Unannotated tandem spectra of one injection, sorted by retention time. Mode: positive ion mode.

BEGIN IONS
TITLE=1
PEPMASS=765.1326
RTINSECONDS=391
184.0730 24
579.5350 31
580.5347 100
624.5014 15
705.4749 23
706.4836 53
734.5691 29
735.5622 28
756.5533 40
757.5526 30
END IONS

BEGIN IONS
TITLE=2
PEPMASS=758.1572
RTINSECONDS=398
86.0984 1
125.0013 2
184.0739 100
185.0770 7
740.6196 2
END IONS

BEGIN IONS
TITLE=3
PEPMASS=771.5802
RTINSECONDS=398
184.0744 100
185.0770 16
599.5015 4
723.4932 6
760.5857 43
761.5884 3
769.1476 2
END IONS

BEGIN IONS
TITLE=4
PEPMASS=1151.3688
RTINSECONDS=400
184.0750 9
723.4934 7
724.4932 3
760.5828 84
761.5874 17
762.6049 2
780.5886 3
782.5662 100
783.5715 12
1151.3597 41
END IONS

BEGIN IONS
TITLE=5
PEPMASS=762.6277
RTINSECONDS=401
124.9996 4
184.0731 100
185.0763 44
186.0776 19
385.2746 4
760.1530 6
END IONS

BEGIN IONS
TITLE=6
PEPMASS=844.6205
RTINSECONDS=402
184.0729 14
761.5876 3
786.5990 100
834.6022 1
835.6024 2
836.6118 2
837.6169 1
844.6326 41
END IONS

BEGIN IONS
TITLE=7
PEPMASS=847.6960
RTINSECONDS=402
184.0727 13
760.5831 100
788.6078 3
789.6093 16
END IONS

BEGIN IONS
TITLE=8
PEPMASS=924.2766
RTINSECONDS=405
281.0522 10
341.0077 12
355.0695 29
371.1046 26
429.0898 21
445.1142 16
519.1351 4
811.5930 4
889.2258 20
924.2705 100
END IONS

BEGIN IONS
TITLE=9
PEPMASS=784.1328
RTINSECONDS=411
125.0021 3
184.0734 100
185.0767 8
758.5588 2
760.5827 3
780.5502 2
782.5534 4
END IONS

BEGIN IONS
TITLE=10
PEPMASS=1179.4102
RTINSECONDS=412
184.0730 8
761.5884 5
786.5986 100
787.6034 11
788.5956 3
794.6212 3
808.5724 4
809.5762 3
812.6066 3
1179.3955 13
END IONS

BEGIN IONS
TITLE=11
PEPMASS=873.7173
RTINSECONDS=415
184.0732 10
774.6018 2
786.5989 100
815.6302 10
END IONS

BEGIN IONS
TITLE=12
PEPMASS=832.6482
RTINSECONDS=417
184.0744 21
506.3658 2
604.5417 10
627.5385 2
649.5178 27
744.5870 3
745.5893 24
773.5128 35
774.6009 100
812.6119 2
END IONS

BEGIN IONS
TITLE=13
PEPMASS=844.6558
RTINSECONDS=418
184.0738 19
659.5945 3
785.5420 2
786.6025 100
END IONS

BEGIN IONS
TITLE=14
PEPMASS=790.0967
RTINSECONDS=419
184.0733 100
185.0748 18
605.5456 74
744.5915 19
745.5984 17
746.5989 41
766.5640 44
767.5482 30
767.5969 19
768.5760 27
END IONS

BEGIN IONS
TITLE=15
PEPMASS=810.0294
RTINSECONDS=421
86.0989 3
184.0734 100
626.5217 15
651.5380 4
750.5090 14
784.5751 3
784.6101 3
785.5675 4
791.6332 3
807.6165 4
END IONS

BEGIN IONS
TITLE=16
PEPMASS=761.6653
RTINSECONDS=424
124.9999 2
184.0734 100
185.0762 33
186.0776 12
743.6318 6
759.2090 3
END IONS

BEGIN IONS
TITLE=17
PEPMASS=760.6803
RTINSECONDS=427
86.0971 2
124.9997 5
184.0721 100
185.0753 36
742.6296 12
758.2103 5
END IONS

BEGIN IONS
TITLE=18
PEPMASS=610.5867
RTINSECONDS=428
59.0633 17
264.2711 3
311.2563 3
312.2673 5
337.2788 3
369.3453 11
534.5531 4
575.4956 24
592.5652 7
610.5867 100
END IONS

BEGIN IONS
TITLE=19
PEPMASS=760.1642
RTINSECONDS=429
125.0002 3
184.0734 100
185.0766 7
741.6248 2
742.6382 3
END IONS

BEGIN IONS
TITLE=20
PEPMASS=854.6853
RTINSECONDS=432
184.0741 16
361.2698 1
362.2798 1
392.2899 2
752.5557 2
753.5699 6
794.6480 2
795.5587 2
796.6225 100
811.6541 2
END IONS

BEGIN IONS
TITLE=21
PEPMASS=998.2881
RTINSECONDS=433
281.0546 5
341.0176 4
355.0680 14
371.1003 15
429.0857 10
445.1184 11
503.1035 6
519.1362 3
963.2510 8
998.2796 100
END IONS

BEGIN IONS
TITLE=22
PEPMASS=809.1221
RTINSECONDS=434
184.0723 47
580.5401 14
625.5684 83
721.5692 15
748.5607 25
749.5588 100
750.5850 18
788.6030 26
788.6306 27
789.6182 29
END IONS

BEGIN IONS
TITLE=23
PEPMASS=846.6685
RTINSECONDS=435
184.0730 14
788.6146 100
END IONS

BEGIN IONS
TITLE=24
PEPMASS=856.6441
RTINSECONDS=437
184.0732 11
797.6194 1
798.6310 13
856.6403 100
END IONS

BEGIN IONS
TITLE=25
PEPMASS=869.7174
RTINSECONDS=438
184.0739 16
782.5645 1
810.5649 1
810.6045 1
811.6680 100
869.7170 15
END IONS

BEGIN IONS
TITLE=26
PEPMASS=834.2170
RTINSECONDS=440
281.0499 6
355.0694 24
371.1007 27
429.0879 8
445.1190 9
650.5808 5
651.5855 7
774.5732 6
775.5764 12
834.2165 100
END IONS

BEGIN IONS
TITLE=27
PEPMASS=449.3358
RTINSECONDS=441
59.0639 65
162.9482 4
222.0219 3
250.2619 2
264.2718 1
350.3422 2
390.2136 2
410.2997 8
419.3107 36
449.3373 100
END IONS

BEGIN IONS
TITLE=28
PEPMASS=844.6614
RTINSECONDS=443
184.0727 12
369.3562 2
639.5817 2
659.6018 2
661.5526 5
784.5020 2
785.5443 32
785.6561 2
786.5995 100
827.6155 2
END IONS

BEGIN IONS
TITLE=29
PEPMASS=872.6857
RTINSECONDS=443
184.0726 13
814.6293 100
END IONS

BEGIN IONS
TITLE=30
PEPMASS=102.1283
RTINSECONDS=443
53.0049 1
57.0747 1
58.0685 6
60.0481 44
60.0842 32
61.0670 1
72.0828 1
74.0982 3
84.0838 1
102.1296 100
END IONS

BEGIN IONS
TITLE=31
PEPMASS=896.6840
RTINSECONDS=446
184.0718 9
391.2845 3
713.5926 7
792.5355 1
809.5907 2
811.6011 2
823.6479 2
837.5772 27
838.6299 100
END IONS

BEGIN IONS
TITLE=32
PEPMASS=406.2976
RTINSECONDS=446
118.9220 7
125.0999 7
162.9415 14
236.2361 9
265.1617 12
285.9598 8
323.1723 8
323.1794 32
397.2965 32
406.3003 100
END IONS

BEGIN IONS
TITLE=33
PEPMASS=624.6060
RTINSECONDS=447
59.0625 10
327.2554 5
338.2780 2
407.3123 3
435.3610 4
463.3560 2
548.5381 2
589.5212 2
606.5718 2
624.6041 100
END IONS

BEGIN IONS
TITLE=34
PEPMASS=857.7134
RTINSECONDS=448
184.0731 16
799.6649 100
857.7116 31
END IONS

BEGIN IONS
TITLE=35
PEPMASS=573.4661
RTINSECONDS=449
59.0626 20
286.2483 2
300.2627 6
313.2794 4
314.2742 4
327.3000 3
538.4944 13
550.6313 3
556.4139 3
573.4680 100
END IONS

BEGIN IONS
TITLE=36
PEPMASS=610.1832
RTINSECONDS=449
221.0848 11
266.9998 11
281.0520 13
311.2579 4
339.2905 4
355.0711 60
400.9853 7
415.0373 5
575.5034 7
610.1838 100
END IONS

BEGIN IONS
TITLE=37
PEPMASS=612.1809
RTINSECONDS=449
221.0845 5
266.9999 4
268.9970 3
281.0510 4
283.0507 4
355.0704 15
356.0703 9
357.0686 26
402.9831 3
612.1825 100
END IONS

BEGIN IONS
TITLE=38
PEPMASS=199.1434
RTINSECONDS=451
57.9381 9
58.0671 7
73.0457 10
98.9665 20
98.9769 14
116.9454 18
157.0958 73
157.9744 39
158.0084 11
199.1409 100
END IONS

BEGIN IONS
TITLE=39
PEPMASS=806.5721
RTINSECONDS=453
143.1198 3
143.1542 29
144.1569 7
184.0737 8
607.3928 2
663.4527 10
665.5850 3
747.5920 2
748.6221 4
806.5737 100
END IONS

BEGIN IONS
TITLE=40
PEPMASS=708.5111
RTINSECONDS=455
439.2031 4
495.2660 18
551.3270 24
607.3907 37
663.4524 76
708.5112 100
END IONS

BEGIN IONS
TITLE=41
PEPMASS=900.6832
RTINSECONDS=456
184.0729 16
602.3504 2
813.6821 97
900.6784 100
END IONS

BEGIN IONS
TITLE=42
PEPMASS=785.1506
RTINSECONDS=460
125.0021 4
184.0736 100
185.0748 11
643.6078 14
644.5901 6
760.5561 4
760.6378 4
767.6470 18
781.5822 9
782.5798 7
END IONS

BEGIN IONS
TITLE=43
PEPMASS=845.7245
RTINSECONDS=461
184.0734 17
787.6664 100
845.7168 20
END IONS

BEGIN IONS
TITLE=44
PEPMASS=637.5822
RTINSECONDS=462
337.2736 11
338.2774 13
339.2899 12
340.2929 14
601.5185 1
602.5221 100
620.5321 13
END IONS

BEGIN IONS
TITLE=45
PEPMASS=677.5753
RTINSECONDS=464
59.0635 20
184.0815 3
308.2267 4
309.2314 2
579.5359 65
617.1818 18
642.5018 4
659.5542 4
660.5105 2
677.5775 100
END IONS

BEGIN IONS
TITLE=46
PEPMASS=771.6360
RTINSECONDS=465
184.0732 3
264.2682 3
390.3728 1
608.5693 1
612.6057 15
630.6170 47
710.5784 2
728.5242 1
753.6230 9
771.6261 100
END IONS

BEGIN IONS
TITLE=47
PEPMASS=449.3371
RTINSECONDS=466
59.0638 74
127.0872 2
206.0408 3
348.1557 3
350.3344 3
350.3437 5
410.3257 3
419.3130 7
419.3391 4
449.3411 100
END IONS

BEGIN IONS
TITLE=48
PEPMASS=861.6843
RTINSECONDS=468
184.0739 3
678.6146 8
682.6389 2
774.6253 2
802.6075 17
803.6885 17
814.6904 2
823.6968 1
831.6556 2
861.6740 100
END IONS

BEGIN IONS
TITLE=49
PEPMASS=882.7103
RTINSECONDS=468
184.0723 11
693.6242 1
823.6082 2
823.6406 2
824.6531 100
824.7231 1
830.6393 1
852.6494 5
882.7194 15
END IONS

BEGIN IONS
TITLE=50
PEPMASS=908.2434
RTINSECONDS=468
223.0621 2
266.9989 3
281.0500 6
341.0142 6
355.0695 19
371.1005 23
429.0887 10
445.1189 13
850.6674 12
908.2369 100
END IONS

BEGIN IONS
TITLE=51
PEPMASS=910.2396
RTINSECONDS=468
355.0707 10
356.0722 6
357.0654 6
371.1017 11
373.0992 5
429.0896 5
431.0864 4
445.1158 5
447.1165 5
910.2336 100
END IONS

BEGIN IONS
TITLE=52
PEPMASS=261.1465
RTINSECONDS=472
98.9758 100
99.9815 20
140.0012 30
141.0085 15
141.0397 27
158.9979 17
159.0319 18
201.0323 15
201.0596 17
261.1492 20
END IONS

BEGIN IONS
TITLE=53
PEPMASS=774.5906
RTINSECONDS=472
184.0733 34
185.0760 2
475.3448 2
477.3523 2
501.3450 2
501.3637 2
633.5811 100
757.5934 3
772.1179 2
END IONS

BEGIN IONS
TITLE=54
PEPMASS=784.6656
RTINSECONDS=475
184.0728 44
236.2377 14
264.2653 6
365.2894 5
586.5911 10
604.6030 44
622.6121 6
643.5948 10
749.6230 9
766.6503 100
END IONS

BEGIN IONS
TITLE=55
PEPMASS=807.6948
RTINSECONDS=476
184.0737 2
387.2910 1
388.2929 2
421.3218 1
594.6173 1
624.6254 7
666.5811 2
748.4851 1
748.6172 21
807.6867 100
END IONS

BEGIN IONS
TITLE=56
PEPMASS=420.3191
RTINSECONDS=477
162.9491 16
184.0730 5
222.0181 12
264.2666 9
294.9864 6
313.0124 11
325.0431 15
403.1545 5
411.3163 23
420.3177 100
END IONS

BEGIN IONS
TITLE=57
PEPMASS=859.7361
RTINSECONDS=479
184.0734 25
644.5234 2
758.5729 9
772.5599 2
772.6089 2
796.6686 3
799.6495 3
801.6826 100
823.6695 2
842.6147 2
END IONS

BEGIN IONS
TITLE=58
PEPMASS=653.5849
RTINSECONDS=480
59.0628 100
88.1139 33
355.2877 94
356.2909 98
380.2893 43
408.3197 48
520.4503 37
548.4711 55
618.5591 36
643.5289 93
END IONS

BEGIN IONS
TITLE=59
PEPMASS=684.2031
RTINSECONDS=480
147.0655 3
207.0324 5
221.0845 9
266.9983 5
281.0507 6
341.0180 30
355.0705 21
400.9842 4
429.0886 48
684.2003 100
END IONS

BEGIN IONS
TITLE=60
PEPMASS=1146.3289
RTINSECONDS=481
281.0504 3
341.0190 3
355.0721 12
371.1005 12
429.0879 11
445.1172 9
503.1058 4
519.1345 1
1111.2898 10
1146.3241 100
END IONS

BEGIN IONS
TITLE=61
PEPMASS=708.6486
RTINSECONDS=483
88.0767 5
88.1134 100
89.1170 7
551.3309 10
602.5872 9
603.5863 33
607.3948 10
621.5972 10
663.4526 27
708.6434 74
END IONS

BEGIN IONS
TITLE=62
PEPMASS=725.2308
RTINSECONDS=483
59.0626 9
335.1237 6
335.1387 6
413.2547 9
542.4819 8
643.5291 100
665.5188 14
725.2275 85
END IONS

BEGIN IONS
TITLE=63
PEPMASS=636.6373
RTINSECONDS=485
59.0642 5
250.2520 4
264.2682 39
282.2781 8
339.2882 4
600.6085 13
601.5139 8
618.6165 100
619.5381 5
636.6314 73
END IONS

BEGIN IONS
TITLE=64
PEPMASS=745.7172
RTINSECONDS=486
184.0739 4
262.2514 12
264.2717 7
280.2675 3
598.5927 3
610.5972 9
628.6005 100
646.6080 32
700.5874 2
745.7131 25
END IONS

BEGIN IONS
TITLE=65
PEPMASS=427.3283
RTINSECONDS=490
118.9169 5
162.9459 11
184.0731 3
185.1189 2
222.0181 3
264.2639 4
295.2072 6
402.4120 2
418.3216 23
427.3261 100
END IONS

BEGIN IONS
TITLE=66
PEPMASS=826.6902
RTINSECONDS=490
184.0728 27
654.6122 11
778.6037 24
779.6177 2
797.6737 1
809.6287 1
815.6982 100
816.7056 6
END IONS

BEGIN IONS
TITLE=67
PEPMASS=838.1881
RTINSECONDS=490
146.9814 2
614.6334 2
654.6149 59
655.6157 25
778.6071 100
779.6099 54
838.1830 22
END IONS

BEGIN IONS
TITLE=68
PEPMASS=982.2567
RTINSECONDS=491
266.9974 2
281.0510 5
297.0798 2
341.0171 6
355.0677 20
371.1007 17
429.0853 8
445.1183 13
519.1389 3
982.2559 100
END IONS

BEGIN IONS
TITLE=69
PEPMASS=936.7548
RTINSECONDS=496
184.0730 6
668.6320 2
779.6039 1
792.6235 7
835.6830 1
838.6891 1
851.6966 35
878.6971 100
936.7440 27
END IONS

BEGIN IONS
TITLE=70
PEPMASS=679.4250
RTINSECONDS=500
455.1797 14
511.2425 86
567.2906 25
567.3183 20
616.5943 17
619.1904 20
623.3701 39
644.5648 13
644.6078 13
679.4340 100
END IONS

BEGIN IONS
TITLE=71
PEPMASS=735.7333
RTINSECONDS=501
88.1137 20
102.1290 4
184.0772 3
616.6146 3
618.6114 5
630.6172 20
630.6526 2
636.6337 7
648.6237 8
735.7343 100
END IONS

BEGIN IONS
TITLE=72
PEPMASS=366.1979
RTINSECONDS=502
88.1139 44
181.0631 4
201.0452 12
223.1078 4
237.1186 4
279.0948 100
306.1585 3
331.2529 7
349.2985 6
366.1985 34
END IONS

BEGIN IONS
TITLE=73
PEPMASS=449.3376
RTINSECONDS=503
59.0624 68
127.0868 2
350.3386 4
366.2023 1
389.3390 1
407.3794 1
419.3293 1
449.3401 100
END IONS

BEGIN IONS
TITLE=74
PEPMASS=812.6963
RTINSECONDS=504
184.0724 40
264.2694 18
511.3911 5
614.6230 11
627.5396 16
632.6354 37
650.6519 5
671.6341 12
752.5947 8
794.6835 100
END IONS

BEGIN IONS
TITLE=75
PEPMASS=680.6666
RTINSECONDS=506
59.0631 12
369.3532 4
381.3008 4
383.3164 8
407.3184 5
551.3268 4
575.5029 5
604.6034 4
663.4539 16
680.6654 100
END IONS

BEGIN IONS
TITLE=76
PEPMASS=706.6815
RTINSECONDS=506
59.0630 10
264.2673 1
370.3554 1
591.5718 1
605.6118 2
630.6170 5
648.6252 1
706.6816 100
END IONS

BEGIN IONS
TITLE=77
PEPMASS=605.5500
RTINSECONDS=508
224.2365 9
236.2358 100
237.2393 67
250.2542 8
254.2449 12
255.2496 17
264.2683 39
265.2710 33
575.6030 10
587.5930 48
END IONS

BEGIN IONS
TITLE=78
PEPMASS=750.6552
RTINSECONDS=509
88.1133 100
282.2820 10
301.2131 7
361.2840 12
369.3525 47
521.4622 6
575.4963 10
715.6013 7
733.5977 6
748.1962 7
END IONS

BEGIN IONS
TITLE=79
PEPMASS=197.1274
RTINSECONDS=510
113.0354 34
113.0598 22
155.0772 17
155.0899 18
155.1186 13
155.1317 8
155.9763 23
155.9839 5
179.1220 11
197.1309 100
END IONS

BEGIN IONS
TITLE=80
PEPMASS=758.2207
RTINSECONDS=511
147.0652 2
207.0318 2
221.0856 5
281.0520 21
341.0186 10
355.0706 7
415.0365 7
429.0897 12
503.1072 17
758.2212 100
END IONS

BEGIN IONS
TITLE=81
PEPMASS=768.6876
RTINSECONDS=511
88.1126 15
184.0726 3
282.2769 4
389.3041 3
579.5294 2
627.5435 4
686.5726 1
750.5422 1
751.5202 1
768.6812 100
END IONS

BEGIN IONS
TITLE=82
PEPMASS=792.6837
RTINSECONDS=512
88.1135 49
184.0740 24
310.3115 100
385.2778 66
491.3715 73
493.3895 75
495.4061 32
519.4035 92
577.5159 51
603.5317 50
END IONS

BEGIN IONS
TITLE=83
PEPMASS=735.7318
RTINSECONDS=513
88.1131 26
262.2548 3
278.2850 2
282.2776 1
339.2878 1
618.6168 8
630.6191 16
636.6223 2
648.6245 9
735.7331 100
END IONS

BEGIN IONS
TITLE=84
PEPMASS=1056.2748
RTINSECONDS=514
266.9986 1
281.0518 3
341.0173 4
355.0701 11
371.1024 17
429.0884 7
445.1198 11
503.1035 1
519.1396 3
1056.2742 100
END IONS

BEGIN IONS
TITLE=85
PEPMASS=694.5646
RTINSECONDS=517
59.0627 6
369.3492 1
407.2554 2
579.5347 100
618.6204 2
676.6621 3
677.5065 2
END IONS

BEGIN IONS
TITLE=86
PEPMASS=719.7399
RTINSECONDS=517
88.1133 26
340.2928 5
370.3542 12
600.6065 8
618.6191 82
632.6279 6
660.6155 7
661.5388 7
702.5538 6
719.7346 100
END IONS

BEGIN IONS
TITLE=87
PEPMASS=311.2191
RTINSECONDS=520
67.0555 3
126.0614 3
185.1586 3
209.1298 3
210.1573 4
224.1805 5
269.0830 4
293.1054 4
293.2111 100
294.1826 12
END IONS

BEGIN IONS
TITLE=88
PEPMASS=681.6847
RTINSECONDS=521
369.3518 38
370.3570 36
371.3575 24
608.3767 10
608.4005 11
618.6147 100
636.6360 32
646.5851 10
664.4583 82
664.5765 10
END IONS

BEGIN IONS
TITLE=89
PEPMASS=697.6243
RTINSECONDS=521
135.1165 2
147.1164 3
161.1325 2
293.2111 13
294.2131 9
311.2220 11
312.2258 6
369.3517 59
370.3550 100
680.5671 21
END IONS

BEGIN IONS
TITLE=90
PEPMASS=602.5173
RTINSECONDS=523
88.0778 3
88.1128 35
384.3271 6
525.2219 11
602.5084 100
END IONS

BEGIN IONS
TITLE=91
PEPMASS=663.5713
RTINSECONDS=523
262.2543 11
369.3517 25
430.3781 14
446.3748 14
495.2707 12
551.3235 17
607.3904 15
645.5530 12
645.6379 70
663.5690 100
END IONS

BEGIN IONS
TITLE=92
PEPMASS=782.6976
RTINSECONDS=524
102.1282 14
184.0729 28
437.3641 3
461.3604 3
509.4222 4
565.4769 3
599.4929 4
623.4988 3
723.4891 6
782.6895 100
END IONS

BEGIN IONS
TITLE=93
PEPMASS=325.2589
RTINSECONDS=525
88.1133 100
154.0968 18
196.1473 13
198.0849 10
208.1694 23
223.1126 15
224.1377 16
238.1501 13
242.1841 17
325.2559 52
END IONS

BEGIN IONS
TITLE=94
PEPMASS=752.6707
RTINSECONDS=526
74.0980 3
88.1126 23
102.1301 3
361.2758 3
493.4235 2
521.4525 5
549.4850 10
633.6487 3
665.5916 3
752.6674 100
END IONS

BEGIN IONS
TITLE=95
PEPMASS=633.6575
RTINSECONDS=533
252.2676 8
253.2707 6
264.2684 100
265.2721 80
282.2776 16
283.2816 10
369.3894 3
603.6254 12
615.6245 49
631.6116 3
END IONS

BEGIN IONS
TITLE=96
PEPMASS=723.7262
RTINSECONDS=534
74.0987 10
264.2676 9
369.3536 11
370.3562 14
614.6140 6
632.6367 49
650.6420 21
663.4605 9
706.5208 7
723.7320 100
END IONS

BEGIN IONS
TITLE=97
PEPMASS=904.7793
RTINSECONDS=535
275.2016 1
293.2109 14
577.5189 49
605.4772 70
613.4822 2
631.4926 100
869.7194 7
887.7327 28
END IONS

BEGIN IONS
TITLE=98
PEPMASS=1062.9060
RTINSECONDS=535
308.2951 4
310.3103 5
413.2655 11
637.5516 2
638.5593 5
640.5764 2
672.6246 100
776.5693 2
1045.8386 26
1062.8982 53
END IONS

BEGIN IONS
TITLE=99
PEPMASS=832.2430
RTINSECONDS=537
221.0844 6
266.9987 2
281.0513 11
341.0177 4
355.0702 33
415.0370 4
429.0887 6
503.1071 6
577.1249 3
832.2377 100
END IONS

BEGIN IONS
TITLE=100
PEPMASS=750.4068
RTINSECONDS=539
88.1135 2
709.3795 100
750.4064 16
END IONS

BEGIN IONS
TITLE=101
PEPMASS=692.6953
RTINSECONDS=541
59.0638 10
264.1706 6
370.3650 6
577.5127 6
657.5579 8
657.5931 5
657.6537 10
674.6753 7
686.6619 6
692.6967 100
END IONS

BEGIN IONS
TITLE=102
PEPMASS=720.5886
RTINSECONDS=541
161.1329 5
184.0714 7
337.2778 5
369.3506 93
423.3750 4
579.5297 49
605.5538 7
685.6097 23
703.5695 14
720.5859 100
END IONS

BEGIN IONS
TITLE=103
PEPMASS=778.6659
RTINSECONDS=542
221.0472 12
237.0410 2
461.2901 4
473.3292 20
489.3240 2
577.5215 2
725.6116 6
743.6207 63
761.6243 8
778.6588 100
END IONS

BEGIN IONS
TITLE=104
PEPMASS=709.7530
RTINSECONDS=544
88.1134 34
264.2685 9
429.3707 14
622.6470 12
628.6330 4
646.6467 42
647.6522 3
664.6587 16
674.6073 5
709.7522 100
END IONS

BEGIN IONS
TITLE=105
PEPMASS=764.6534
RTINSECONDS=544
88.1142 12
102.1290 14
264.2701 5
369.3557 4
579.5338 32
629.6496 4
646.6567 7
647.6512 40
665.6610 12
764.6470 100
END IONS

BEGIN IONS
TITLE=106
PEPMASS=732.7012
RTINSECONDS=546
88.1123 18
184.0739 4
337.2717 1
369.3537 1
370.3568 4
371.3570 2
435.3885 1
547.3360 1
697.6000 2
732.6989 100
END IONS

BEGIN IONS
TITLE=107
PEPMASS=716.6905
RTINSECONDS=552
59.0631 25
412.3570 1
639.6277 1
716.6913 100
END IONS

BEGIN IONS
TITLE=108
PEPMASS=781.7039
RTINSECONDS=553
88.1119 2
102.1288 26
103.1307 5
550.4893 2
552.5023 3
578.5204 5
640.6227 3
680.6192 100
696.5933 2
746.6294 7
END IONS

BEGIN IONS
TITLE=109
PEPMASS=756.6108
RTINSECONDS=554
184.0740 1
337.2411 17
369.3495 1
397.2974 2
416.3161 1
633.5551 1
636.5236 1
696.5842 32
697.5818 1
756.6075 100
END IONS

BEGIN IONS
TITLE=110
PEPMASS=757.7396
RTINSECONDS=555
83.0868 2
100.1131 28
184.0722 1
337.2430 6
338.2457 5
696.5829 2
696.6075 1
697.5876 20
740.5199 1
757.7413 100
END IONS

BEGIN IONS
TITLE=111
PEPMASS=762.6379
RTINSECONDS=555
463.3778 38
465.3939 100
491.4093 38
517.4229 17
519.4399 35
545.4559 50
573.4862 39
601.5176 36
680.6216 88
745.6298 20
END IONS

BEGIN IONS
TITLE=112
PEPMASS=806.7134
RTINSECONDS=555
88.1126 42
184.0735 26
495.4389 83
549.4863 23
575.5022 100
577.5190 57
603.5365 21
702.6027 82
747.5033 20
789.6550 18
END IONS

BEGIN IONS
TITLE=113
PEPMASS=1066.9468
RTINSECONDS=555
149.0236 31
282.2775 11
391.2857 92
392.2866 89
640.6269 66
641.6333 100
675.6570 16
676.6606 16
1049.8680 40
1049.9086 12
END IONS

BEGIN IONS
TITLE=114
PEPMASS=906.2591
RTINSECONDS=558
221.0835 5
281.0508 5
295.1038 2
341.0185 6
355.0709 15
415.0378 1
429.0895 22
503.1076 2
889.2338 2
906.2594 100
END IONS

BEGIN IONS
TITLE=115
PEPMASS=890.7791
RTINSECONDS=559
577.5190 8
590.4864 10
591.4910 14
592.5024 7
593.5059 7
603.5302 10
617.5076 9
855.7444 18
873.7499 16
890.7713 100
END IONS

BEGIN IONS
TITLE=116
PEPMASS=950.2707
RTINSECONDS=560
59.0622 80
59.0786 26
184.0756 46
810.6239 32
868.6531 100
END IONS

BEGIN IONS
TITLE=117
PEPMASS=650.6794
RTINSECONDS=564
268.2955 3
282.3150 13
296.3314 4
300.3265 3
368.3859 6
563.4095 6
614.6159 2
632.6643 34
633.6469 5
650.6801 100
END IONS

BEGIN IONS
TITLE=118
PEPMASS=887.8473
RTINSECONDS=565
88.1130 11
574.4951 17
575.4969 37
576.5066 37
577.5137 13
578.5181 21
614.4894 19
786.6027 21
870.7228 100
887.8466 79
END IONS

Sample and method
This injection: run type: pooled QC; method: reversed-phase LC-MS, positive mode, QTOF
Dataset: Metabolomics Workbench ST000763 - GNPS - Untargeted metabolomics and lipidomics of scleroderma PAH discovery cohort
